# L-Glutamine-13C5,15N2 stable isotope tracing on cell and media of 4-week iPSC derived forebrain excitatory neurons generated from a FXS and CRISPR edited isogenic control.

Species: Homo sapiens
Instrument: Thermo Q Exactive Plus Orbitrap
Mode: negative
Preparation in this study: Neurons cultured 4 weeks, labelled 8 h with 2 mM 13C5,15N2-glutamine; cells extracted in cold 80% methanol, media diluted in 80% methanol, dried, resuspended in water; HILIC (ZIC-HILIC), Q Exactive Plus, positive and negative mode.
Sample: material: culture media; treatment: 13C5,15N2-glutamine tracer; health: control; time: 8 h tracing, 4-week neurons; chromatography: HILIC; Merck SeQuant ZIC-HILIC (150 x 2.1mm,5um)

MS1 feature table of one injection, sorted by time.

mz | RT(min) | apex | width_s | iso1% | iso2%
80.964 | 0.08 | 3.4e5 | 4 | - | -
76.969 | 0.13 | 3.1e5 | 7 | - | -
131.035 | 0.13 | 1.2e5 | 4 | - | -
114.018 | 0.13 | 7.8e4 | 6 | - | -
80.964 | 0.16 | 3.5e5 | 6 | - | -
121.028 | 0.16 | 2.7e5 | 7 | - | -
130.040 | 0.33 | 6.2e5 | 25 | 8 | 9
118.040 | 0.33 | 5.7e5 | 25 | 8 | -
90.008 | 0.33 | 4.6e5 | 33 | - | -
107.024 | 0.33 | 3.8e5 | 25 | - | -
144.056 | 0.33 | 2.4e5 | 25 | - | -
198.078 | 0.33 | 2.3e5 | 25 | - | -
213.089 | 0.33 | 1.9e5 | 12 | - | -
173.046 | 0.33 | 1.9e5 | 25 | - | -
119.024 | 0.33 | 1.7e5 | 25 | - | -
76.003 | 0.33 | 1.6e5 | 12 | - | -
225.089 | 0.33 | 1.4e5 | 9 | - | -
210.078 | 0.33 | 1.4e5 | 25 | - | -
201.078 | 0.33 | 1.3e5 | 25 | - | -
190.073 | 0.33 | 1.3e5 | 25 | - | -
164.046 | 0.33 | 1.3e5 | 25 | - | -
216.089 | 0.33 | 1.3e5 | 23 | - | -
166.061 | 0.33 | 1.2e5 | 25 | - | -
119.060 | 0.33 | 1.2e5 | 35 | - | -
89.013 | 0.33 | 1.1e5 | 9 | - | -
147.030 | 0.33 | 1.0e5 | 7 | - | -
228.089 | 0.33 | 9.8e4 | 9 | - | -
203.093 | 0.33 | 9.6e4 | 25 | - | -
159.030 | 0.33 | 9.4e4 | 25 | - | -
140.046 | 0.33 | 9.2e4 | 25 | - | -
200.057 | 0.33 | 9.1e4 | 10 | - | -
155.035 | 0.33 | 8.5e4 | 9 | - | -
76.987 | 0.33 | 7.9e4 | 12 | - | -
158.035 | 0.33 | 7.8e4 | 25 | - | -
205.073 | 0.33 | 7.6e4 | 9 | - | -
162.030 | 0.33 | 7.4e4 | 25 | - | -
151.062 | 0.33 | 7.1e4 | 25 | - | -
203.057 | 0.33 | 7.1e4 | 9 | - | -
120.056 | 0.35 | 6.7e5 | 25 | 6 | -
134.035 | 0.35 | 6.0e5 | 25 | - | -
